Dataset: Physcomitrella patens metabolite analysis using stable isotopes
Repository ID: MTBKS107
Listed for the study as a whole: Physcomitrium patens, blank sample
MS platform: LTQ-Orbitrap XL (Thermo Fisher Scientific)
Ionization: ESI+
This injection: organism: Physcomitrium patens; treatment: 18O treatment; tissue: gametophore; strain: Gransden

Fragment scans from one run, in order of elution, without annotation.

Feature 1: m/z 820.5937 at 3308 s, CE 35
287.1202:17 323.4029:5 337.4112:15 345.2767:6 361.1039:5 378.7367:4 457.7370:9 465.0909:4 487.7172:4 495.0519:3 499.5394:7 513.4448:8 534.3395:5 535.2914:5 541.5630:4 549.5439:7 567.8751:7 588.3307:5 620.3083:4 623.2241:10 623.9283:11 641.5321:100 730.9084:3 746.5731:5 770.0002:3 771.4811:8 785.5434:7 801.6179:8 802.7159:5

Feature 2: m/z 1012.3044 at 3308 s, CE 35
281.0683:17 282.1278:6 325.0755:72 326.1663:35 327.1521:47 328.0110:5 328.8517:9 341.0802:93 342.0354:20 343.1817:19 355.1083:100 356.0758:31 357.0412:16 358.1547:9 370.8322:74 371.7303:41 373.0579:10 414.8194:9 415.8198:7 429.0578:93 430.0031:64 431.0477:30 444.9438:64 445.8558:37 446.7407:12 502.8801:93 503.6749:35 504.6944:27 519.8508:8 687.8378:7 735.4000:5 939.3458:5 943.7719:9 963.2549:70 964.4058:46 993.7965:5

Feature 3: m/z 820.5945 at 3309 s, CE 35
337.2958:47 361.3329:5 623.5190:15 641.3966:100 785.2754:8

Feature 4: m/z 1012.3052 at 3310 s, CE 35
281.0448:17 325.0302:48 327.0595:17 340.9872:68 355.1053:70 358.6964:5 370.1790:6 370.8398:78 415.1255:7 428.9697:100 444.4209:12 445.1323:36 502.8758:30 518.5613:6 562.7013:3 615.4474:4 628.7625:4 642.8400:4 674.4851:3 684.6139:4 708.6923:4 727.4614:3 962.4263:67

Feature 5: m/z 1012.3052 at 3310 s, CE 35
281.1461:8 296.8990:4 325.0862:39 326.9941:6 328.0537:3 341.1011:54 342.1704:12 355.0802:68 356.1285:10 370.8401:58 371.9666:15 428.8646:100 429.9689:20 444.8457:42 445.8846:10 502.9362:68 503.9500:6 717.6129:4 746.8585:4 961.3247:5 962.6396:45 963.7395:24

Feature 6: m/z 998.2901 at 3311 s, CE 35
281.0619:12 286.9866:11 325.3334:19 337.2932:47 339.3253:27 341.2931:16 354.4196:7 355.1324:37 362.0395:35 370.7631:22 445.1700:9 491.7463:8 499.6510:9 502.9279:10 512.1956:7 523.1194:10 579.7903:8 603.4457:17 624.8347:22 641.4017:13 642.3433:78 657.2866:14 685.5452:16 687.7019:8 702.6537:34 741.1498:9 759.9117:7 778.8982:9 799.9855:10 829.0730:12 883.5662:7 937.0924:11 940.7854:15 946.2413:20 953.5156:14 962.4764:100

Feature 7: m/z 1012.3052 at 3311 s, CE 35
281.0982:9 297.0650:7 324.9890:30 326.1492:17 327.1119:18 328.0580:4 341.0627:61 342.0025:31 342.7993:8 355.0809:96 356.0219:36 357.0227:11 358.6583:4 370.8300:58 372.0174:24 400.6989:4 416.0465:5 428.9142:100 429.9483:59 431.0331:21 444.2969:8 444.9494:38 445.9445:34 446.9218:7 502.7523:52 503.8714:41 504.9222:13 519.0060:13 519.9037:7 556.6010:4 673.2058:4 947.9233:4 962.8093:24 963.6790:51 964.6277:25 969.7250:9

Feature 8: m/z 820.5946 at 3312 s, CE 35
337.2280:49 361.2322:5 549.4885:4 623.5444:14 641.3890:100 785.4145:8 803.3901:4

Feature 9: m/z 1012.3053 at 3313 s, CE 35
281.2283:21 307.1437:6 325.0150:32 326.9371:16 340.9817:77 355.1114:72 370.9755:74 415.1721:3 428.9780:100 444.8362:52 502.9078:60 519.1333:3 601.6791:4 626.5796:4 707.3232:5 727.5020:5 945.5219:5 953.1780:5 961.4895:7 962.4408:51 965.6528:5 993.0386:3 993.9548:3 994.6554:6

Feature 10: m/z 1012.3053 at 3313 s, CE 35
281.2592:9 296.8741:4 325.1112:24 326.2144:3 327.0480:8 341.0549:42 342.1487:8 355.0853:52 356.1629:6 370.9146:39 371.8772:5 415.0074:9 428.9723:100 430.0807:9 444.9683:30 446.0195:4 502.7929:47 503.9121:4 518.7609:8 946.3467:5 962.4084:33 963.2892:12

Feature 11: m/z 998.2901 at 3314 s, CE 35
281.2524:9 295.1334:5 299.1121:7 327.1293:7 338.2201:13 339.4093:31 340.3845:7 341.2510:35 351.2591:8 355.1325:37 357.0359:8 370.9713:19 389.4061:6 429.1268:40 438.8983:7 502.8482:100 531.2534:38 550.8561:10 560.6875:14 571.6782:25 642.6578:36 646.3340:6 738.7256:9 783.3695:3 793.7990:7 939.5817:31 944.5452:7 946.4053:9 947.7900:35 962.3828:66 965.6074:21

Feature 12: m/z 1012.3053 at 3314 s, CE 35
282.2198:4 283.2614:4 325.0909:35 326.0046:9 327.0549:10 328.1495:3 339.2236:3 341.0477:55 342.0691:33 343.2127:4 355.1407:100 356.2302:40 359.8158:6 370.8367:48 372.0018:9 415.2801:4 428.9861:56 430.0700:42 431.2040:5 444.8600:37 445.8075:11 446.9007:7 489.1282:5 502.9019:50 503.9595:20 504.9590:15 518.6531:5 519.9275:3 757.5373:3 925.6420:5 927.6105:3 948.0542:3 962.9302:7 963.6168:28 964.3601:14 964.9812:8

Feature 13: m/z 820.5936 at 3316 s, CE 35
287.2199:3 337.3380:50 361.2798:6 623.4307:17 641.3911:100 785.4498:10

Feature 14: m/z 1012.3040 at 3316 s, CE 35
281.1375:12 325.0912:42 327.1167:6 341.1044:71 355.0971:50 370.9359:52 415.2475:8 428.9099:100 429.5185:4 444.9972:24 502.8864:40 518.7230:6 559.2547:6 698.8315:3 707.3196:4 708.0547:5 863.9038:4 951.8844:4 962.5162:40

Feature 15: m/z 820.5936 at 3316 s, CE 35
288.1399:17 311.3750:10 335.3275:35 337.2767:98 354.1349:14 362.2511:23 366.4396:24 405.4590:21 415.7126:12 424.7680:33 432.8480:58 460.2681:10 501.2176:11 514.4761:32 523.5442:19 532.1843:10 545.0366:15 549.6339:36 553.2486:18 568.7217:24 582.7957:45 595.4896:9 610.1546:13 624.5377:68 630.2084:37 637.6728:15 639.3162:15 641.8907:100 642.6208:41 664.6743:21 735.6562:19 737.7789:19 747.2368:10 772.3304:27 802.0345:51 803.3557:84

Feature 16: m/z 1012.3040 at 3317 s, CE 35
281.1389:14 296.9873:4 325.0394:40 326.9380:15 341.1180:66 342.1000:11 355.0676:79 356.3412:13 370.9029:44 371.9825:8 414.9816:9 428.9053:100 430.0247:16 444.9253:51 445.9870:5 502.8263:51 503.9479:13 518.8083:15 674.6126:3 946.4729:5 961.7572:19 962.6694:24 963.3507:13

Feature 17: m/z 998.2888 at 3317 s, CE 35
338.3734:14 341.0650:18 343.8628:27 355.0126:46 363.0233:13 407.4525:22 423.3528:12 425.3665:8 429.0350:40 444.8709:41 502.9851:78 578.5582:14 624.7798:54 628.2112:21 629.2910:18 641.5349:13 642.6267:100 645.5381:9 664.5217:13 669.5426:17 674.4767:52 686.5214:50 703.8198:15 716.7128:80 724.4486:10 741.2802:18 911.6733:23 913.1217:15 925.4280:31 930.6604:11 937.9382:15 939.6846:28 962.2496:40 977.8010:18 979.5966:10 980.8354:34

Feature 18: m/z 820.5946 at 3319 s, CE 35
287.2347:3 337.2302:48 361.2239:5 499.3373:4 549.5312:3 623.4679:14 641.4276:100 785.3669:9 803.1679:4

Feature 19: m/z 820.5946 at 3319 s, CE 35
269.0856:19 288.3348:19 296.2917:24 299.2206:7 302.2415:10 337.3609:100 338.0500:74 375.4430:15 399.4409:17 425.3806:10 482.4786:30 503.8605:16 521.5763:30 541.5544:11 545.4744:21 571.5128:37 600.3022:35 601.5138:18 612.2397:12 623.6207:29 624.9035:37 641.8779:57 642.5803:92 645.3903:12 683.4901:8 689.5865:30 726.0174:12 739.4710:22 754.4023:21 760.2111:17 771.8422:10 772.6699:10 786.2697:90 790.6215:23 803.4479:14 804.2814:13

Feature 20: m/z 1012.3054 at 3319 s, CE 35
281.1241:6 294.9991:3 322.8949:4 325.2176:24 327.1374:6 341.0315:49 355.0425:70 358.7195:11 370.9722:41 415.1646:6 428.9780:100 444.9474:40 502.9763:34 518.7642:6 547.0900:6 654.9916:4 707.4079:8 962.2544:38 962.9021:6 993.7491:3

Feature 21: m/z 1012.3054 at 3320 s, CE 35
281.1198:11 282.3080:4 325.0329:42 326.0199:5 327.1897:7 338.9279:5 341.1858:76 355.0868:53 356.1808:10 357.8339:6 358.9681:5 370.9236:76 375.4175:3 414.9871:9 428.9070:100 429.9562:14 444.9030:61 445.6674:7 489.0085:3 502.2471:11 502.9048:52 503.8759:20 518.7211:8 519.6687:4 627.5693:3 759.9429:3 833.4355:3 961.1506:3 962.0862:26 963.1163:21

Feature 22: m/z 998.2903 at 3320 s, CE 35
281.2450:32 337.2661:31 349.2433:11 355.2298:15 371.2208:26 414.8183:27 428.9995:49 444.9349:22 502.7910:36 518.6819:15 624.4344:57 641.3926:13 642.2443:99 653.4591:11 669.2287:11 671.5800:14 685.4879:12 688.7744:18 713.3866:11 741.3604:14 742.4131:26 762.7007:18 797.9604:16 832.7200:12 836.3458:27 857.6532:22 886.2889:22 892.8629:35 894.5306:24 933.6078:11 934.3967:16 939.9644:10 962.7322:100 977.2917:21 979.2985:10 980.9746:74

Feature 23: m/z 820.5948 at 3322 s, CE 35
337.2585:50 361.3303:5 549.5259:4 623.5417:17 641.4050:100 785.4606:9

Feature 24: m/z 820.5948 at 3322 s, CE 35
259.0848:9 283.2933:6 287.2745:5 327.2422:5 337.3790:43 361.3054:15 378.3007:6 411.4323:5 462.1635:5 465.5051:5 476.7236:8 509.6613:6 515.3873:9 521.5604:19 549.3879:15 550.3293:9 561.2827:12 587.0618:5 606.9476:6 620.5408:12 624.6561:34 642.4055:100 652.3596:6 654.8593:6 662.2898:7 665.7051:5 712.0372:5 734.3823:7 751.8134:7 754.8466:10 757.4361:8 761.5855:6 785.4510:11 788.5877:18 790.4391:8 803.4589:7

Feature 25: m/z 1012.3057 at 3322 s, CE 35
281.0304:12 324.9582:27 326.9979:23 341.0178:57 355.1521:78 370.9457:60 384.8861:4 414.9718:10 428.2638:6 428.9672:100 444.9940:47 502.7815:40 666.6908:4 724.8434:4 961.3499:4 962.3281:83 962.9835:14 984.7383:5

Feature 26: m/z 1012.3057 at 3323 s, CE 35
281.1349:5 325.0602:33 326.3673:7 327.1106:6 341.1125:32 342.1736:9 355.0752:46 356.0533:11 370.8088:42 371.7532:6 414.9519:6 428.9228:100 430.1553:15 445.0691:36 446.1380:6 502.8528:49 503.9982:9 519.0154:10 707.3730:4 962.4216:19 963.4139:17

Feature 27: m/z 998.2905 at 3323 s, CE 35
297.9240:9 315.3499:10 325.1846:18 337.8863:22 355.0477:32 361.8633:11 370.8779:20 429.0409:81 445.0840:7 449.4279:8 488.5572:9 502.9531:66 516.6906:12 519.0253:8 579.0921:14 631.3859:29 641.6407:20 671.5709:22 673.4606:14 742.2009:7 768.6310:18 781.8335:14 801.8514:9 883.2656:9 886.3754:8 894.8451:26 898.2921:9 912.8242:16 930.5094:33 947.2301:11 949.8136:12 958.9873:8 961.5776:24 962.4294:100 964.5380:31 979.7778:26

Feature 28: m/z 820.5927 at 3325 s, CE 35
287.2538:3 337.3142:46 361.3746:5 623.4280:18 641.4024:100 785.2549:9

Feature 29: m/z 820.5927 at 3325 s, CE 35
262.9703:8 269.2593:18 270.1050:11 281.1145:10 337.2577:22 338.2619:35 339.3643:8 371.7718:7 390.3895:13 391.1124:21 428.1862:7 472.3175:8 482.4365:8 495.4133:10 499.4786:12 505.2109:7 545.3997:12 550.5626:8 604.2223:11 617.0539:13 624.2975:26 624.9655:16 641.8922:100 642.6655:88 674.7577:10 677.4476:7 731.5706:15 749.6065:21 750.2846:8 760.1784:15 771.5030:10 772.6124:27 786.0167:25 789.9366:11 801.8652:9 803.4098:23

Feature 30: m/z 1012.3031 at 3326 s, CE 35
281.0315:16 295.2029:3 296.9035:5 325.0608:40 326.8915:21 341.0310:66 355.1245:98 370.9845:60 415.1420:19 428.8906:78 444.8750:51 502.8132:51 518.8425:8 620.5610:3 681.6929:3 696.8256:5 707.6221:5 960.8193:6 962.4559:100 965.5570:5 993.6051:6

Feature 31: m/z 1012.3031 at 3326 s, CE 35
282.3268:3 296.9891:7 325.0408:36 326.1031:10 327.0276:12 341.1172:88 342.0121:13 355.0865:55 355.8347:30 358.7062:4 371.3459:26 371.9934:14 415.0799:5 428.4016:4 429.1468:100 430.0958:25 444.9628:40 446.1483:24 502.9009:35 503.7689:7 683.3854:4 687.5175:4 708.3544:5 714.4973:4 724.0870:4 945.3948:4 962.5645:49 963.6523:44 967.5846:7 975.5355:6 994.4978:6

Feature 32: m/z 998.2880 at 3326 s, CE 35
281.1407:46 306.3217:7 312.9607:7 318.3532:11 324.6879:18 337.3457:45 338.3205:6 340.6957:36 341.3423:6 366.1424:23 415.0976:8 429.0778:26 431.1854:13 501.1465:12 502.9132:23 518.8806:7 545.2228:9 588.4784:11 642.3857:14 655.5588:13 691.7802:10 700.8610:7 701.5718:11 704.1848:7 715.7430:7 798.5802:27 810.4016:8 834.8794:6 895.3280:15 909.4358:13 917.7715:21 947.9840:14 961.6248:34 962.5663:100 978.6453:6 980.7605:5

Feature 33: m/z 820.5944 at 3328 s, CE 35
337.3336:46 361.3400:5 623.5269:17 641.3949:100 785.3455:7 802.9848:3

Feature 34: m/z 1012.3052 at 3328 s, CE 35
281.1508:17 325.0539:71 327.2894:13 338.9041:4 341.0165:77 355.0183:100 358.4328:20 368.9384:9 370.3762:10 371.0714:60 381.3935:5 414.9407:16 428.9980:100 444.3157:10 444.9725:60 489.0576:4 502.9256:48 521.2980:11 548.9922:5 587.2108:4 677.4415:4 707.2203:18 715.5563:4 729.3785:4 745.4337:6 755.3621:6 773.9000:8 908.2944:5 912.2390:5 913.6067:3 946.3607:3 951.6738:4 961.9977:40 962.8877:6 995.7620:3

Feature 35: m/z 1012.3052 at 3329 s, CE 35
281.0320:13 282.0618:4 297.2238:4 325.1143:38 325.9641:4 327.1178:22 341.0793:68 342.0461:12 355.0753:70 356.1258:18 370.8448:82 371.7458:16 414.9187:14 428.9868:100 429.9266:14 444.8917:40 445.9019:9 502.7791:32 503.8368:11 542.3622:6 593.5736:3 681.5262:4 740.7658:4 743.8213:4 922.4047:3 945.2974:3 961.7980:9 963.0767:23 963.7766:22

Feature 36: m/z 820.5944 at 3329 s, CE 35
267.0626:17 337.3976:42 346.4291:6 371.2935:11 381.1732:6 428.1811:4 489.1371:8 502.2997:12 517.4713:14 525.3804:11 545.5827:14 549.4273:8 550.3279:11 555.2573:8 605.1530:18 609.4180:10 614.4916:4 624.2072:11 635.1097:5 641.2925:8 642.4820:100 649.7711:5 668.5807:6 679.3770:10 680.8259:16 724.7956:12 732.2547:4 742.1210:6 747.7828:4 758.7529:18 771.6321:8 773.5981:4 786.5030:7 790.2219:4 790.8358:10 803.4167:46

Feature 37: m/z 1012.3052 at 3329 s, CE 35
281.0090:13 282.1388:7 325.1402:34 326.2719:25 327.2057:16 328.2217:4 329.1957:6 341.0190:52 342.1069:30 343.1196:5 355.0402:87 355.9850:22 357.1915:9 358.7606:5 368.4376:4 370.9631:58 371.9089:45 372.8734:6 381.8239:5 403.3094:6 415.1122:8 416.3029:8 428.9333:100 430.0612:95 431.1872:15 444.8629:46 445.9387:22 446.7092:7 502.8129:58 503.8229:39 504.8973:17 519.8839:11 946.2454:6 963.0870:27 963.8676:41 964.6703:14

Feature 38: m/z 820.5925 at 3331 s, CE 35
337.2582:45 361.3911:4 499.2488:3 549.5476:4 623.4405:17 641.4089:100 785.3041:8

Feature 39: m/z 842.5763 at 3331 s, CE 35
240.2184:18 244.8549:10 359.2296:66 361.4052:19 363.1549:11 393.2545:18 453.3776:16 481.1248:10 499.1915:10 516.4479:12 523.3405:41 526.1746:16 527.6502:15 537.1274:24 560.7784:10 564.4512:33 568.4262:18 583.3129:29 585.5208:22 617.2153:11 643.6968:14 645.4400:14 663.6111:100 664.9792:13 669.7509:20 715.7947:10 754.3114:23 771.2557:25 781.5025:13 785.7150:11 791.6960:20 806.4767:33 807.3763:16 823.5187:24 824.2458:28 825.7659:19

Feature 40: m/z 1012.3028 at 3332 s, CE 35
281.2104:6 296.9860:3 324.9782:68 326.9406:9 341.0860:82 355.0399:64 369.0530:4 370.7484:36 371.3687:18 372.7424:7 384.7808:6 414.9306:6 428.9670:100 444.7353:28 502.9017:36 518.9947:14 740.7272:3 820.8524:5 855.6357:5 909.7267:3 910.6719:4 911.4967:5 954.7234:5 962.4365:37 983.9191:4 994.1094:8
